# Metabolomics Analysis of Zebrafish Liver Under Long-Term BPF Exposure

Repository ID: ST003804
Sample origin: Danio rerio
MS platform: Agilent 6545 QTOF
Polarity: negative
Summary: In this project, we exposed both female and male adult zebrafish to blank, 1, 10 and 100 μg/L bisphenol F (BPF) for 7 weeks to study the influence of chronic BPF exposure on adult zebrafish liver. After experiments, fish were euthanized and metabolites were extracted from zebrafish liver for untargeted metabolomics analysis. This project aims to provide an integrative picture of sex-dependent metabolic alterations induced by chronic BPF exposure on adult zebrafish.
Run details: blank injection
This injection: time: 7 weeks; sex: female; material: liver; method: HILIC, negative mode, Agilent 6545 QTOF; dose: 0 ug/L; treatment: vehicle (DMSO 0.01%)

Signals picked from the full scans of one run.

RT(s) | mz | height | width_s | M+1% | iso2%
496 | 173.0 | 1.3e3 | 8 | - | -
496 | 194.9 | 4.7e2 | 19 | - | -
498 | 101.0 | 3.0e3 | 14 | - | -
499 | 145.0 | 7.2e2 | 15 | - | -
502 | 182.9 | 8.8e2 | 8 | - | -
504 | 75.0 | 1.0e3 | 10 | - | -
505 | 117.0 | 5.3e4 | 10 | 1 | 6
505 | 161.0 | 1.8e4 | 9 | 3 | 6
505 | 73.0 | 1.5e4 | 10 | - | -
505 | 154.9 | 5.5e3 | 9 | - | -
505 | 236.9 | 4.3e3 | 7 | - | -
505 | 298.9 | 1.4e3 | 7 | - | -
505 | 336.8 | 1.3e3 | 7 | - | -
505 | 200.9 | 1.1e3 | 9 | - | -
505 | 156.9 | 8.5e2 | 9 | - | -
505 | 260.9 | 6.8e2 | 10 | - | -
505 | 292.8 | 5.6e2 | 5 | - | -
505 | 436.8 | 5.2e2 | 5 | - | -
506 | 198.9 | 8.6e3 | 8 | - | -
507 | 238.9 | 1.1e3 | 7 | - | -
511 | 220.9 | 1.5e3 | 12 | - | -
511 | 91.0 | 1.3e3 | 5 | - | -
512 | 182.9 | 3.4e3 | 9 | - | -
512 | 138.9 | 3.4e3 | 9 | - | -
513 | 145.0 | 2.7e3 | 11 | - | -
514 | 204.9 | 1.5e3 | 7 | - | -
514 | 85.0 | 5.2e2 | 12 | - | -
515 | 101.0 | 1.8e4 | 11 | - | -
515 | 123.0 | 4.7e3 | 8 | - | -
515 | 167.0 | 2.9e3 | 9 | - | -
515 | 188.9 | 9.3e2 | 9 | - | -
517 | 91.0 | 1.2e3 | 6 | - | -
519 | 305.1 | 7.6e2 | 8 | - | -
520 | 611.1 | 1.2e3 | 8 | - | -
532 | 97.0 | 5.0e2 | 14 | - | -
534 | 579.0 | 2.7e3 | 9 | 16 | -
534 | 133.0 | 8.9e2 | 60 | - | -
535 | 145.1 | 1.2e3 | 10 | - | -
541 | 173.1 | 8.5e2 | 12 | - | -
548 | 97.0 | 4.6e2 | 9 | - | -
550 | 104.0 | 2.6e3 | 174 | - | -
550 | 194.9 | 6.5e2 | 53 | - | -
552 | 97.0 | 4.8e2 | 11 | - | -
555 | 320.1 | 1.4e3 | 9 | - | -
555 | 302.1 | 5.2e2 | 6 | - | -
570 | 97.0 | 5.5e2 | 17 | - | -
579 | 97.0 | 5.4e2 | 19 | - | -
628 | 95.0 | 1.3e4 | 447 | - | -
630 | 173.0 | 6.7e3 | 275 | - | -
637 | 232.9 | 1.2e3 | 236 | - | -
644 | 97.0 | 5.5e2 | 56 | - | -
645 | 154.9 | 1.3e3 | 274 | - | -
646 | 77.0 | 8.5e2 | 296 | - | -
648 | 174.0 | 8.0e2 | 231 | - | -
649 | 96.0 | 8.0e2 | 310 | - | -
670 | 97.0 | 6.0e2 | 71 | - | -
694 | 105.9 | 4.5e2 | 326 | - | -
794 | 97.0 | 5.2e2 | 10 | - | -
840 | 91.0 | 8.1e2 | 140 | - | -
842 | 191.0 | 5.9e2 | 94 | - | -
842 | 156.9 | 4.7e2 | 167 | - | -
849 | 175.0 | 2.6e3 | 169 | - | -
927 | 97.0 | 4.5e2 | 26 | - | -
947 | 97.0 | 4.7e2 | 27 | - | -
958 | 293.2 | 5.1e2 | 26 | - | -
960 | 173.0 | 6.8e3 | 11 | 10 | -
960 | 91.0 | 1.9e3 | 444 | - | -
960 | 232.9 | 1.2e3 | 9 | - | -
961 | 249.0 | 4.1e4 | 5 | - | -
961 | 337.9 | 1.9e3 | 6 | - | -
964 | 119.0 | 4.0e4 | 5 | - | -
964 | 966.0 | 6.3e3 | 12 | 14 | -
1021 | 119.0 | 1.4e4 | 7 | - | -
1030 | 119.0 | 1.3e4 | 10 | - | -
1038 | 119.0 | 1.3e4 | 12 | - | -
1054 | 119.0 | 1.3e4 | 25 | - | -
1079 | 119.0 | 1.3e4 | 7 | - | -
1093 | 119.0 | 1.3e4 | 16 | - | -
1098 | 119.0 | 1.2e4 | 12 | - | -
1113 | 119.0 | 1.2e4 | 7 | - | -
1117 | 119.0 | 1.2e4 | 10 | - | -
1134 | 119.0 | 1.3e4 | 61 | - | -
1195 | 119.0 | 1.2e4 | 8 | - | -
1205 | 119.0 | 1.2e4 | 10 | - | -
1215 | 119.0 | 1.3e4 | 22 | - | -
1238 | 119.0 | 1.2e4 | 7 | - | -
1243 | 119.0 | 1.2e4 | 8 | - | -
1261 | 119.0 | 1.2e4 | 15 | - | -
1266 | 119.0 | 1.2e4 | 18 | - | -
1289 | 119.0 | 1.2e4 | 10 | - | -
1307 | 119.0 | 1.2e4 | 10 | - | -
1317 | 119.0 | 1.1e4 | 5 | - | -
1324 | 119.0 | 1.2e4 | 11 | - | -
1337 | 119.0 | 1.2e4 | 21 | - | -
1361 | 119.0 | 1.2e4 | 12 | - | -
1368 | 119.0 | 1.1e4 | 12 | - | -
1387 | 119.0 | 1.1e4 | 13 | - | -
1392 | 119.0 | 1.1e4 | 7 | - | -
1401 | 119.0 | 1.1e4 | 10 | - | -
1420 | 119.0 | 1.2e4 | 12 | - | -
